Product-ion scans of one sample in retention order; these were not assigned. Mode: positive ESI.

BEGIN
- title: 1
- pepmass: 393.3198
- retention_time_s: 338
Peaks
- (85.103, 0.093)
- (86.106, 0.105)
- (89.062, 0.162)
- (93.070, 0.082)
- (117.086, 0.091)
- (127.114, 0.085)
- (133.085, 0.591)
- (177.115, 0.117)
- (178.113, 0.092)
- (195.115, 0.086)
- (199.203, 0.095)
- (221.139, 0.130)
- (239.149, 0.312)
- (244.238, 0.191)
- (257.156, 0.082)
- (299.191, 0.082)
- (375.243, 0.143)
- (393.316, 1.000)
END

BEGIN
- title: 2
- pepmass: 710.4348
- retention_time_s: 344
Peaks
- (89.061, 0.136)
- (95.088, 0.103)
- (99.046, 0.139)
- (99.082, 0.104)
- (113.058, 0.112)
- (133.084, 0.191)
- (177.114, 0.094)
- (277.214, 0.107)
- (304.233, 0.101)
- (319.269, 0.107)
- (342.270, 0.226)
- (376.227, 0.117)
- (413.244, 0.089)
- (443.219, 0.080)
- (465.341, 0.085)
- (630.477, 1.000)
- (631.475, 0.244)
- (708.443, 0.148)
END

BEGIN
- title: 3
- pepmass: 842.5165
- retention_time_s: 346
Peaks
- (85.103, 0.133)
- (89.058, 0.124)
- (99.046, 0.172)
- (109.059, 0.168)
- (163.113, 0.130)
- (175.068, 0.145)
- (199.206, 0.124)
- (249.149, 0.130)
- (299.186, 0.130)
- (327.191, 0.124)
- (339.161, 0.145)
- (341.225, 0.142)
- (385.299, 0.151)
- (387.233, 0.158)
- (387.302, 0.154)
- (402.094, 0.140)
- (762.555, 1.000)
- (763.566, 0.277)
END

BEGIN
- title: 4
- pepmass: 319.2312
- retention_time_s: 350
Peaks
- (95.084, 0.075)
- (109.064, 0.032)
- (113.098, 0.033)
- (121.100, 0.070)
- (123.115, 0.049)
- (129.086, 0.030)
- (141.092, 0.032)
- (149.097, 0.034)
- (184.136, 0.037)
- (199.117, 0.032)
- (215.180, 0.038)
- (259.213, 0.044)
- (263.216, 0.035)
- (287.202, 1.000)
- (288.159, 0.036)
- (288.206, 0.150)
- (289.207, 0.036)
- (319.228, 0.829)
END

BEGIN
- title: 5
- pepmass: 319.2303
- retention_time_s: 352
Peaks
- (110.059, 0.130)
- (133.104, 0.149)
- (167.106, 0.112)
- (173.140, 0.149)
- (177.174, 0.220)
- (179.138, 0.224)
- (233.160, 0.205)
- (235.212, 0.239)
- (240.227, 0.146)
- (269.194, 0.165)
- (273.184, 0.481)
- (287.034, 0.134)
- (287.203, 0.938)
- (299.224, 0.236)
- (299.298, 0.155)
- (301.213, 0.205)
- (317.200, 0.208)
- (319.226, 1.000)
END

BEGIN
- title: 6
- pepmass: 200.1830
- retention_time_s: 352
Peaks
- (128.109, 0.633)
- (142.120, 0.550)
- (163.150, 1.000)
END

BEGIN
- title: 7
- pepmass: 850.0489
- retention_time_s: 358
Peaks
- (107.086, 0.018)
- (175.109, 0.019)
- (224.939, 0.018)
- (230.929, 0.021)
- (299.930, 0.036)
- (337.946, 0.031)
- (543.963, 0.018)
- (563.972, 0.039)
- (583.961, 0.023)
- (584.974, 0.023)
- (655.979, 0.024)
- (675.975, 0.069)
- (693.985, 0.019)
- (765.961, 0.024)
- (808.002, 1.000)
- (809.003, 0.170)
- (810.021, 0.019)
- (850.048, 0.301)
END

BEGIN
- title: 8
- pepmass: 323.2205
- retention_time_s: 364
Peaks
- (135.084, 0.139)
- (164.157, 0.130)
- (177.164, 0.174)
- (206.159, 0.158)
- (217.131, 0.109)
- (223.132, 0.093)
- (237.149, 0.116)
- (260.202, 0.111)
- (261.223, 0.097)
- (276.191, 0.128)
- (277.173, 0.118)
- (290.166, 0.116)
- (292.198, 0.100)
- (303.230, 0.123)
- (304.200, 0.188)
- (305.196, 0.144)
- (321.234, 0.144)
- (323.217, 1.000)
END

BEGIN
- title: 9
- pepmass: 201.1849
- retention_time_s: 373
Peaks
- (89.056, 0.020)
- (93.067, 0.010)
- (97.065, 0.020)
- (97.100, 0.014)
- (97.995, 0.018)
- (103.075, 0.042)
- (109.101, 0.014)
- (116.077, 0.016)
- (139.111, 0.013)
- (151.076, 0.017)
- (156.981, 0.015)
- (158.083, 0.017)
- (159.134, 0.025)
- (173.121, 0.013)
- (174.122, 0.015)
- (183.173, 0.012)
- (199.174, 0.018)
- (201.182, 1.000)
END

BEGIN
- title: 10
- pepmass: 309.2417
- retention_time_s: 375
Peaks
- (93.068, 0.226)
- (95.083, 0.164)
- (107.088, 0.203)
- (117.088, 0.141)
- (121.099, 0.167)
- (165.124, 0.167)
- (173.127, 0.141)
- (203.127, 0.141)
- (233.218, 0.192)
- (237.107, 0.238)
- (244.219, 0.187)
- (247.235, 0.141)
- (273.181, 0.126)
- (279.234, 0.141)
- (293.210, 0.161)
- (307.175, 0.210)
- (307.226, 0.685)
- (309.239, 1.000)
END

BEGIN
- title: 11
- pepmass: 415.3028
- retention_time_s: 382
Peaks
- (100.114, 0.122)
- (109.099, 0.122)
- (148.119, 0.119)
- (176.958, 0.124)
- (203.167, 0.115)
- (204.084, 0.119)
- (217.140, 0.102)
- (227.132, 0.085)
- (235.170, 0.126)
- (251.077, 0.115)
- (251.142, 0.096)
- (319.235, 0.095)
- (381.328, 0.119)
- (397.293, 0.108)
- (399.296, 0.176)
- (413.241, 0.206)
- (413.287, 0.232)
- (415.309, 1.000)
END

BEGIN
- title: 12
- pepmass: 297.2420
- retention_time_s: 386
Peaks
- (95.082, 0.150)
- (97.096, 0.084)
- (122.105, 0.079)
- (151.150, 0.076)
- (167.123, 0.072)
- (181.123, 0.129)
- (183.140, 0.384)
- (198.208, 0.082)
- (223.209, 0.071)
- (233.236, 0.095)
- (243.218, 0.077)
- (251.234, 0.297)
- (252.224, 0.076)
- (261.215, 0.111)
- (279.230, 1.000)
- (280.232, 0.301)
- (281.230, 0.089)
- (297.238, 0.911)
END

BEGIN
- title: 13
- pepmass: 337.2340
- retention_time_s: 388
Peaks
- (91.057, 0.080)
- (97.103, 0.079)
- (179.108, 0.023)
- (193.122, 0.044)
- (199.007, 0.048)
- (237.095, 0.034)
- (257.240, 0.046)
- (273.185, 0.054)
- (293.141, 0.057)
- (296.261, 0.043)
- (314.147, 0.033)
- (318.231, 0.065)
- (319.280, 0.049)
- (320.950, 0.018)
- (335.214, 0.094)
- (337.234, 1.000)
END

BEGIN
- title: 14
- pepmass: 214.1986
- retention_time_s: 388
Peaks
- (97.060, 0.726)
- (109.102, 1.000)
- (123.117, 0.534)
- (140.109, 1.000)
- (179.175, 0.863)
- (195.119, 0.863)
END

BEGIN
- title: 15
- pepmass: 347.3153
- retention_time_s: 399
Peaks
- (89.059, 0.381)
- (97.100, 0.105)
- (128.153, 0.065)
- (133.085, 0.271)
- (134.088, 0.120)
- (151.096, 1.000)
- (152.104, 0.118)
- (219.208, 0.049)
- (237.223, 0.081)
- (273.220, 0.081)
- (285.276, 0.082)
- (301.219, 0.764)
- (302.222, 0.182)
- (312.259, 0.079)
- (315.242, 0.046)
- (329.275, 0.059)
- (341.918, 0.044)
- (347.312, 0.894)
END

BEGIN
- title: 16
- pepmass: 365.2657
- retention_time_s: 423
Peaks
- (91.057, 0.051)
- (237.192, 0.023)
- (239.182, 0.037)
- (259.048, 0.031)
- (265.109, 0.045)
- (305.249, 0.021)
- (307.231, 0.026)
- (319.146, 0.026)
- (319.224, 0.029)
- (322.305, 0.020)
- (335.270, 0.032)
- (347.292, 0.017)
- (363.250, 0.044)
- (363.289, 0.022)
- (365.264, 1.000)
END

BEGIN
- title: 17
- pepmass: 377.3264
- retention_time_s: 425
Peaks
- (89.060, 0.332)
- (120.080, 0.103)
- (133.087, 0.438)
- (139.074, 0.135)
- (177.111, 0.124)
- (195.121, 0.625)
- (196.130, 0.107)
- (231.140, 0.139)
- (246.215, 0.103)
- (255.231, 0.150)
- (276.754, 0.099)
- (277.241, 0.112)
- (279.231, 0.118)
- (295.178, 0.133)
- (329.251, 0.244)
- (330.256, 0.105)
- (375.284, 0.189)
- (377.324, 1.000)
END

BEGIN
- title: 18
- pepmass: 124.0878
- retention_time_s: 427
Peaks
- (123.120, 0.271)
- (123.966, 0.075)
- (124.044, 0.065)
- (124.087, 1.000)
END

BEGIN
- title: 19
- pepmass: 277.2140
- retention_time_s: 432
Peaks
- (95.087, 0.088)
- (135.115, 0.068)
- (149.097, 0.112)
- (153.097, 0.108)
- (163.111, 0.077)
- (201.161, 0.052)
- (205.157, 0.063)
- (219.167, 0.015)
- (219.212, 0.067)
- (243.209, 0.079)
- (259.203, 0.066)
- (259.238, 0.089)
- (261.254, 0.099)
- (275.172, 0.056)
- (277.214, 1.000)
END

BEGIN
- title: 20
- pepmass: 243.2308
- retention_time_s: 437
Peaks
- (89.060, 0.026)
- (91.055, 0.030)
- (95.084, 0.028)
- (97.061, 0.023)
- (97.102, 0.017)
- (105.074, 0.018)
- (109.097, 0.016)
- (111.113, 0.014)
- (129.096, 0.014)
- (135.104, 0.015)
- (168.034, 0.014)
- (187.164, 0.014)
- (199.172, 0.014)
- (201.187, 0.026)
- (205.190, 0.019)
- (223.206, 0.023)
- (225.216, 0.016)
- (243.229, 1.000)
END

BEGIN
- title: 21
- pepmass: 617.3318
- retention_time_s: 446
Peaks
- (133.087, 0.034)
- (177.114, 0.011)
- (221.136, 0.010)
- (239.084, 0.009)
- (283.176, 0.008)
- (299.295, 0.012)
- (300.300, 0.008)
- (327.198, 0.029)
- (343.323, 0.011)
- (497.380, 0.061)
- (498.383, 0.024)
- (513.377, 0.011)
- (537.378, 0.009)
- (537.437, 0.166)
- (538.374, 0.014)
- (538.439, 0.057)
- (539.442, 0.011)
- (617.330, 1.000)
END

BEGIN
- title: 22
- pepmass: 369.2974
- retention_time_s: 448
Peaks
- (86.061, 0.018)
- (105.069, 0.016)
- (115.075, 0.017)
- (117.094, 0.018)
- (121.100, 0.014)
- (142.129, 0.025)
- (143.129, 0.013)
- (182.972, 0.025)
- (195.132, 0.011)
- (263.236, 0.016)
- (268.268, 0.050)
- (323.260, 0.012)
- (324.326, 0.040)
- (325.324, 0.018)
- (350.295, 0.014)
- (367.224, 0.016)
- (367.279, 0.307)
- (369.297, 1.000)
END

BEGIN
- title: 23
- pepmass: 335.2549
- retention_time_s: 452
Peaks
- (93.068, 0.046)
- (95.080, 0.030)
- (160.078, 0.012)
- (315.280, 0.023)
- (320.139, 0.022)
- (333.201, 0.022)
- (333.238, 0.054)
- (335.254, 1.000)
END

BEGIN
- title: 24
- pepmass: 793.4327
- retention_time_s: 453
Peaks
- (133.087, 0.005)
- (239.087, 0.011)
- (673.485, 0.083)
- (674.487, 0.030)
- (675.484, 0.005)
- (691.486, 0.014)
- (692.492, 0.036)
- (693.497, 0.028)
- (713.543, 0.021)
- (714.541, 0.018)
- (793.431, 1.000)
END

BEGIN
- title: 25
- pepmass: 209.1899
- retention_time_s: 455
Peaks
- (107.089, 0.067)
- (109.101, 0.153)
- (121.100, 0.124)
- (123.121, 0.104)
- (135.109, 0.072)
- (149.088, 0.106)
- (149.134, 0.059)
- (173.132, 0.111)
- (175.155, 0.041)
- (191.109, 0.083)
- (191.137, 0.060)
- (191.178, 0.203)
- (192.180, 0.091)
- (209.193, 1.000)
END

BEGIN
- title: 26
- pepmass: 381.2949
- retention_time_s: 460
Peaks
- (85.066, 0.019)
- (95.092, 0.018)
- (141.091, 0.022)
- (159.125, 0.018)
- (161.122, 0.023)
- (165.097, 0.015)
- (233.195, 0.015)
- (253.202, 0.018)
- (273.252, 0.016)
- (305.199, 0.017)
- (340.325, 0.015)
- (360.031, 0.019)
- (361.315, 0.018)
- (363.298, 0.026)
- (365.332, 0.025)
- (379.281, 0.336)
- (379.320, 0.042)
- (381.297, 1.000)
END

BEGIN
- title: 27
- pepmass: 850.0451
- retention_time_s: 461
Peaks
- (245.948, 0.029)
- (299.926, 0.054)
- (331.209, 0.044)
- (339.939, 0.052)
- (449.956, 0.037)
- (451.953, 0.034)
- (523.964, 0.046)
- (543.964, 0.056)
- (563.959, 0.048)
- (655.981, 0.056)
- (675.983, 0.129)
- (676.990, 0.032)
- (695.985, 0.031)
- (808.004, 1.000)
- (809.007, 0.160)
- (810.006, 0.029)
- (847.550, 0.035)
- (850.049, 0.371)
END

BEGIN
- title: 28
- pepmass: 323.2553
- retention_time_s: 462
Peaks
- (107.083, 0.047)
- (109.099, 0.020)
- (125.097, 0.024)
- (145.104, 0.034)
- (147.126, 0.025)
- (149.087, 0.028)
- (165.127, 0.025)
- (217.141, 0.035)
- (223.172, 0.024)
- (243.213, 0.066)
- (247.245, 0.035)
- (277.135, 0.027)
- (279.234, 0.111)
- (283.259, 0.030)
- (307.261, 0.020)
- (321.147, 0.028)
- (321.236, 0.026)
- (323.253, 1.000)
END

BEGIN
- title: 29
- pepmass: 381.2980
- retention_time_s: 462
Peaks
- (109.063, 0.376)
- (121.097, 0.312)
- (175.139, 0.404)
- (195.065, 0.340)
- (199.159, 0.482)
- (235.173, 0.468)
- (240.187, 0.496)
- (243.048, 0.397)
- (250.056, 0.298)
- (265.255, 0.503)
- (339.336, 0.376)
- (351.305, 0.270)
- (361.274, 0.340)
- (362.147, 0.404)
- (365.312, 0.333)
- (379.228, 0.390)
- (379.288, 0.908)
- (381.298, 1.000)
END

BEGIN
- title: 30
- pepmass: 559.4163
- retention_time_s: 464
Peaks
- (195.137, 0.064)
- (201.167, 0.066)
- (207.027, 0.071)
- (222.892, 0.059)
- (226.057, 0.077)
- (227.165, 0.057)
- (233.118, 0.084)
- (289.215, 0.056)
- (291.173, 0.077)
- (374.103, 0.066)
- (385.250, 0.061)
- (389.243, 0.066)
- (421.249, 0.077)
- (470.351, 0.069)
- (523.361, 0.063)
- (541.393, 0.063)
- (557.384, 0.111)
- (559.413, 1.000)
END

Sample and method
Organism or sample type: Homo sapiens
Instrument: maXis
Preparation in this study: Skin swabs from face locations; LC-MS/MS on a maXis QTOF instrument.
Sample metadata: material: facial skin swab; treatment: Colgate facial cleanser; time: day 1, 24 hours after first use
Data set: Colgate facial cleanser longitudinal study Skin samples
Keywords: Facial cleanser, skin, temporal
